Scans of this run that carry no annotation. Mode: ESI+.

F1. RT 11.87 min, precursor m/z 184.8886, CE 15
126.9965 39%, 135.0663 34%, 143.1642 100%, 143.9413 34%, 146.9470 46%, 157.0626 59%, 161.1064 53%, 170.0915 83%, 171.1035 34%

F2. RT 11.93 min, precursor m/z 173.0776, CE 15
112.8425 38%, 118.0484 72%, 127.9910 48%, 129.1570 28%, 129.8327 40%, 131.0707 35%, 134.0955 25%, 146.9142 51%, 149.1687 38%, 152.1131 27%, 158.0694 40%, 158.0924 30%, 165.1503 100%, 171.1847 87%

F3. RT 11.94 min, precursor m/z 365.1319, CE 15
147.9835 40%, 151.1146 38%, 152.0039 65%, 166.8887 50%, 188.0251 26%, 195.8775 53%, 197.2478 42%, 211.1384 57%, 227.7718 50%, 243.9358 30%, 249.1199 27%, 280.0630 30%, 281.2621 27%, 294.8728 100%, 311.0791 50%, 321.8836 40%, 324.8311 25%, 325.1903 32%, 325.7702 37%, 325.8513 63%, 333.8139 35%, 342.2017 72%, 365.1319 59%

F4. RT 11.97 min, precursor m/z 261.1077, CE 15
146.0935 36%, 146.8602 27%, 154.0666 42%, 162.0906 36%, 163.1203 55%, 166.0286 100%, 177.9739 35%, 200.1021 45%, 206.0877 29%, 211.9847 44%, 231.0823 29%, 259.0895 33%, 261.1091 87%

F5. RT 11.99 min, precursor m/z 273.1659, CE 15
104.1012 28%, 118.9905 94%, 123.1603 37%, 130.0652 100%, 131.0141 29%, 144.9634 42%, 147.0440 35%, 148.0630 29%, 151.0971 31%, 153.1297 30%, 160.0762 51%, 161.9203 46%, 168.8284 42%, 169.0414 32%, 183.0919 58%, 201.1263 37%, 201.8563 34%, 207.8959 46%, 210.1938 43%, 219.2296 34%, 220.1497 31%, 232.8554 31%, 240.0430 34%, 241.0837 75%, 253.1801 28%, 253.9666 31%, 254.1713 31%, 268.0768 54%

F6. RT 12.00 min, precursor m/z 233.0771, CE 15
131.8600 43%, 135.0528 60%, 154.1862 100%, 156.8153 60%, 159.1015 89%, 190.1073 60%, 192.1016 83%, 216.0764 86%, 218.1903 43%, 225.0723 54%

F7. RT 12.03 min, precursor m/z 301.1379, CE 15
147.0950 43%, 165.0865 39%, 212.2381 65%, 244.1517 48%, 271.1533 100%

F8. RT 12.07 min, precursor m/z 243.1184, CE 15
129.0428 42%, 132.0555 70%, 144.0541 82%, 159.0905 100%, 169.0741 42%, 195.0918 64%, 227.0830 42%, 239.9330 61%

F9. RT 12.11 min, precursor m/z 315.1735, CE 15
132.0562 100%

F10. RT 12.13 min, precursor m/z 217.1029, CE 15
104.0399 43%, 107.0564 46%, 108.0799 38%, 109.0746 100%, 117.0563 40%, 118.0648 72%, 120.0796 70%, 145.1004 60%, 150.1022 40%, 161.1149 44%, 164.8140 49%, 175.0936 40%, 177.0372 36%, 189.0975 36%

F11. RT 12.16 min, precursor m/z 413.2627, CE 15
226.8871 50%, 258.8221 57%, 269.8629 86%, 281.1829 100%, 300.0786 57%, 344.9808 57%, 347.1385 71%, 353.4328 86%, 355.1483 71%, 373.3284 64%, 413.2607 54%

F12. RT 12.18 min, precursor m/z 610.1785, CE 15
149.0432 18%, 161.8259 28%, 221.0759 21%, 221.0805 54%, 266.9968 84%, 268.0034 27%, 268.9935 31%, 281.0427 19%, 281.0497 34%, 281.0567 16%, 282.0472 18%, 321.3770 19%, 342.0219 16%, 355.0660 100%, 356.0670 48%, 357.0634 40%, 368.8680 17%, 400.9827 26%, 415.0328 24%, 416.0368 38%, 422.9307 16%, 438.1584 19%, 441.9662 24%, 494.4540 27%, 515.2336 22%, 532.5482 21%, 535.0173 19%, 610.1754 26%

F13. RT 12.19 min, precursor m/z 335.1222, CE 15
133.0390 23%, 148.0847 29%, 152.1420 31%, 180.8685 29%, 191.1169 25%, 213.0791 31%, 234.1640 100%, 244.1512 35%, 252.9848 23%, 306.1379 23%, 316.1030 31%, 323.9572 43%

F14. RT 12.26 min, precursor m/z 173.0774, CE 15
117.0447 42%, 120.0798 74%, 121.8661 84%, 124.0414 100%, 125.1350 61%, 128.1178 76%, 129.0054 50%, 134.1770 39%, 144.0796 53%, 148.8717 37%, 155.0717 61%, 157.8184 87%, 158.0925 50%, 160.0264 60%, 160.0844 66%, 161.1150 50%, 161.1397 46%, 162.8392 74%

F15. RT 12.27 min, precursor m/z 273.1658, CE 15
101.0092 19%, 111.0373 23%, 112.9357 23%, 147.0784 24%, 161.0939 15%, 169.1682 23%, 185.0994 30%, 192.1364 28%, 201.1073 30%, 208.1817 18%, 216.1181 18%, 228.1232 25%, 229.1410 15%, 233.1098 22%, 257.2258 27%, 258.0544 46%, 273.1632 100%

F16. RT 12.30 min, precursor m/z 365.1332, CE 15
236.1380 49%, 252.1257 78%, 326.9621 94%, 365.1313 100%

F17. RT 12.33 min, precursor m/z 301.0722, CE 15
224.8899 54%, 264.7888 100%, 273.2293 95%

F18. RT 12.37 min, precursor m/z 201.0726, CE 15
143.0747 88%, 146.0716 84%, 186.0899 79%, 187.0964 100%

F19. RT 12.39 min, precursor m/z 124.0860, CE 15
101.1279 50%, 102.9387 55%, 103.9920 91%, 104.0723 97%, 108.9097 42%, 116.1010 80%, 124.0868 100%

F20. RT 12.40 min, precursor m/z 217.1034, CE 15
123.0100 53%, 129.0688 37%, 131.0565 57%, 138.0801 73%, 142.0673 71%, 143.0716 39%, 149.0829 43%, 160.0885 47%, 162.1081 33%, 165.1213 31%, 175.0961 100%, 177.1437 53%, 177.1513 35%, 178.9018 30%, 200.1381 63%, 203.1053 31%, 209.0834 35%

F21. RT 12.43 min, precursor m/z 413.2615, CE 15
124.8510 70%, 135.0371 57%, 180.0703 50%, 210.0124 38%, 282.2792 35%, 301.1376 100%, 302.1396 27%, 327.9726 67%, 330.1704 50%, 408.1914 47%, 413.2565 65%

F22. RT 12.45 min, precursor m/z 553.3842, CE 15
130.1235 6%, 167.0076 8%, 195.0560 8%, 208.9972 7%, 216.9608 8%, 263.1960 17%, 263.7515 7%, 296.9882 11%, 313.1793 100%, 314.1842 45%, 315.1688 7%, 320.1649 6%, 341.0826 10%, 342.0777 9%, 389.9995 7%, 391.1019 6%, 406.9738 7%, 409.9656 6%, 412.9992 10%, 416.1417 7%, 429.2688 10%, 429.4707 6%, 438.1406 6%, 439.9619 10%, 441.6555 7%, 485.8431 6%, 501.9736 6%, 553.3827 91%

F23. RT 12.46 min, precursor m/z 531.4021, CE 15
154.9660 43%, 156.8559 43%, 164.9664 38%, 209.1359 59%, 219.8054 57%, 245.0752 80%, 257.1837 39%, 280.2479 100%, 284.8255 43%, 345.2095 34%, 348.8418 36%, 351.1274 46%, 355.0703 41%, 360.3068 61%, 362.7580 34%, 365.4005 36%, 366.6527 71%, 370.3844 57%, 375.0278 39%, 389.9970 50%, 433.6736 39%, 455.9897 34%, 463.1892 41%, 467.1942 39%, 468.0420 38%, 474.1169 66%, 508.2659 43%, 510.6709 59%

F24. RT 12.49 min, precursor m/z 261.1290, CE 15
107.0689 88%, 118.9714 100%, 133.0759 46%, 145.0320 70%, 170.0928 51%, 233.1116 67%, 244.1680 60%, 261.1288 48%

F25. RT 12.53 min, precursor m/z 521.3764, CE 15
109.1012 30%, 127.1098 31%, 128.1127 81%, 135.9974 44%, 155.1435 29%, 184.8876 87%, 325.1443 35%, 349.2372 29%, 354.0945 33%, 355.2763 91%, 355.2840 29%, 356.2857 64%, 378.2590 39%, 455.1152 42%, 480.1709 44%, 483.3181 27%, 491.5426 44%, 521.3696 56%, 521.3788 100%

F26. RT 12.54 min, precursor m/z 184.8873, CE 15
127.1376 69%, 132.0668 62%, 145.0735 100%, 159.0933 62%, 160.0845 93%, 172.0611 83%

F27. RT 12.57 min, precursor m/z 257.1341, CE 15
121.1013 30%, 135.0726 49%, 159.0758 53%, 164.1276 89%, 173.1133 68%, 179.1153 36%, 187.1109 32%, 188.1408 40%, 209.8710 100%, 240.2665 49%, 242.1075 28%, 257.1338 34%

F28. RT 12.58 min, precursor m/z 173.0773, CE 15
103.8761 83%, 106.0638 49%, 121.0304 59%, 130.0646 59%, 132.0543 56%, 133.9423 71%, 138.0439 50%, 141.0259 41%, 141.0860 44%, 147.0811 73%, 148.0528 100%, 148.1086 56%, 148.8773 80%, 154.0099 53%, 164.0418 44%

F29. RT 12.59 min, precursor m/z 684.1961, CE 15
147.0632 20%, 207.0312 41%, 208.0353 15%, 216.9166 25%, 221.0826 87%, 250.9450 18%, 266.9961 40%, 267.0021 18%, 268.9971 19%, 281.0476 43%, 308.9857 12%, 339.0977 12%, 341.0148 100%, 342.0059 13%, 342.0146 29%, 342.0209 23%, 355.0670 36%, 356.0700 42%, 361.9807 13%, 397.3810 15%, 400.9828 25%, 401.3073 12%, 429.0814 81%, 430.0835 24%, 431.0841 22%, 478.4745 12%, 491.0510 14%, 684.1864 12%

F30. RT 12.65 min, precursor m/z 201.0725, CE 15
118.0649 88%, 135.0904 100%, 145.0896 58%, 166.0092 58%, 174.0795 97%, 177.0521 42%

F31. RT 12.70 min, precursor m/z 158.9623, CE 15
109.0761 58%, 116.0502 95%, 116.0592 50%, 119.0577 55%, 143.0587 100%, 144.0725 42%, 156.0791 68%

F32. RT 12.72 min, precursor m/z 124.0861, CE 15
102.9612 34%, 103.0288 30%, 110.0060 28%, 110.0509 100%, 114.9065 78%, 116.9309 30%, 116.9631 35%, 124.0846 88%

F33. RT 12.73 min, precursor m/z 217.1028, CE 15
111.1018 71%, 117.0553 58%, 139.0281 37%, 153.0674 56%, 161.1297 41%, 162.0032 56%, 168.1332 66%, 172.1142 100%, 175.0306 41%, 175.7864 39%, 178.8973 46%, 182.0735 46%, 217.1019 83%

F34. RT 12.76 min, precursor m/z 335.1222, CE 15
149.0694 57%, 184.8883 100%, 297.1703 54%, 298.2438 50%

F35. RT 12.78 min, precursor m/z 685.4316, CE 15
101.1308 9%, 105.1362 10%, 109.0674 10%, 152.8293 10%, 209.8710 10%, 221.0855 27%, 225.9884 10%, 270.9713 10%, 294.8787 11%, 298.3262 9%, 326.3232 12%, 341.0153 27%, 342.0225 12%, 359.0570 16%, 369.1865 24%, 371.9389 10%, 396.7485 13%, 430.0919 9%, 452.7945 11%, 453.9597 9%, 458.7121 10%, 467.3676 11%, 509.3774 11%, 517.2756 15%, 633.1962 21%, 641.4063 11%, 658.8112 10%, 685.4288 100%

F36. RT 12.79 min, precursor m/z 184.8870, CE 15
127.0864 47%, 129.0698 100%, 145.0756 44%, 148.0745 42%, 153.0789 83%, 157.0857 72%, 171.0907 61%, 173.0611 58%

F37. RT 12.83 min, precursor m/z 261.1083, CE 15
117.0706 38%, 121.0808 78%, 133.0775 70%, 135.0912 41%, 135.1004 57%, 161.1063 100%, 163.1182 41%, 187.0984 38%, 190.0923 54%, 207.0250 43%

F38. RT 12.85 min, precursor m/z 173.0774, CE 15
101.9602 36%, 112.8958 31%, 113.8498 42%, 118.8747 40%, 124.9729 33%, 130.0641 33%, 132.0038 35%, 134.0723 44%, 139.1474 100%, 141.9083 44%, 144.0758 33%, 145.0467 42%, 145.0844 33%, 148.0874 53%, 158.0993 51%, 160.0455 49%, 166.0468 58%, 168.1725 62%, 169.9603 60%

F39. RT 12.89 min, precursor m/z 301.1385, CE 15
124.0860 100%, 184.8883 75%, 202.1590 79%, 246.1935 62%

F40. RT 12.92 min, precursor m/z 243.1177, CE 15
108.0541 18%, 124.0879 14%, 132.0802 15%, 149.8424 16%, 166.8658 19%, 168.8149 23%, 169.0451 100%, 170.0533 22%, 184.9763 24%, 203.1300 13%, 215.1327 16%, 235.1751 30%, 241.2587 13%

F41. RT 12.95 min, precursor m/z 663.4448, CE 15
157.0844 39%, 216.8382 27%, 241.9932 28%, 297.3532 43%, 325.1302 27%, 327.0724 63%, 367.4225 28%, 386.1797 25%, 427.2115 45%, 429.0231 28%, 494.3223 34%, 495.2572 55%, 495.2749 39%, 496.2658 28%, 496.3401 58%, 510.7630 30%, 513.2123 31%, 538.3370 36%, 551.3297 69%, 562.3718 39%, 563.0760 40%, 569.3521 87%, 594.2558 30%, 603.1701 33%, 607.3749 30%, 607.3946 37%, 642.4502 36%, 659.9418 100%

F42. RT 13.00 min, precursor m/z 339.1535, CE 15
163.0974 36%, 174.1019 44%, 204.0598 49%, 280.1495 49%, 301.0786 100%, 324.2615 44%

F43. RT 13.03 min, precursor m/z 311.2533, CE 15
135.0903 77%, 184.8842 55%, 237.0071 71%, 283.8871 52%, 304.0185 100%, 311.2524 64%

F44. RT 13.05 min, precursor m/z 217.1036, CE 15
106.0654 54%, 134.0711 100%, 143.0719 44%, 148.0860 44%, 162.0551 39%, 163.0285 56%, 180.0849 56%, 190.1235 37%

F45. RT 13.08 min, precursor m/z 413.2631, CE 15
146.9485 26%, 162.0499 32%, 171.0019 52%, 172.0065 50%, 279.6990 41%, 283.1087 56%, 283.2663 35%, 291.0668 35%, 301.1339 35%, 371.1586 100%, 380.1211 71%, 389.8882 26%

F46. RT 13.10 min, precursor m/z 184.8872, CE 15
107.0586 46%, 107.1333 52%, 113.9805 35%, 120.9985 35%, 121.0339 30%, 124.8407 39%, 127.1593 33%, 130.0722 41%, 135.1718 100%, 140.0477 45%, 143.1595 30%, 144.8235 89%, 147.0916 57%, 150.8770 48%, 153.8627 48%, 154.9388 36%, 156.0798 43%, 156.8476 43%, 157.0928 41%, 171.2226 46%, 175.8255 61%, 176.0700 33%, 180.1318 65%

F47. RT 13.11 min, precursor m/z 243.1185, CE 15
130.0663 40%, 162.1315 45%, 171.0661 100%, 183.1026 74%, 188.9392 91%, 192.0908 77%, 198.0963 43%

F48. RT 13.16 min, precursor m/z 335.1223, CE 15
112.0763 58%, 189.0700 100%, 219.8318 71%, 265.1073 39%, 296.1477 50%

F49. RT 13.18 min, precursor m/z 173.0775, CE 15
105.0434 38%, 106.8496 36%, 107.0724 49%, 108.0006 38%, 117.0541 41%, 125.9985 36%, 126.0065 51%, 126.0487 85%, 127.0520 56%, 129.0698 59%, 130.0728 38%, 131.0027 56%, 132.0806 77%, 133.0850 74%, 134.8871 67%, 135.0632 92%, 138.8888 69%, 139.1590 100%, 139.8486 56%, 139.9637 56%, 144.0776 43%, 146.1167 49%, 148.8484 82%, 152.1630 56%, 168.8689 90%, 169.1351 74%

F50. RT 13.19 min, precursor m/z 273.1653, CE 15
119.0743 19%, 124.0881 17%, 134.0951 14%, 149.1085 17%, 152.8567 15%, 170.9323 19%, 180.0791 32%, 190.0908 16%, 201.1346 10%, 208.1067 19%, 216.1502 10%, 220.0638 10%, 220.2632 17%, 231.1695 19%, 246.2075 24%, 258.1849 17%, 273.1644 100%

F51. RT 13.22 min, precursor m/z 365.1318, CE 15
142.0776 57%, 181.0310 40%, 184.8869 34%, 230.0351 38%, 240.2306 40%, 276.0843 43%, 281.1411 30%, 288.2141 100%, 309.0779 62%, 341.1709 49%, 365.1308 51%

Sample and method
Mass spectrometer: Waters SYNAPT G2-S
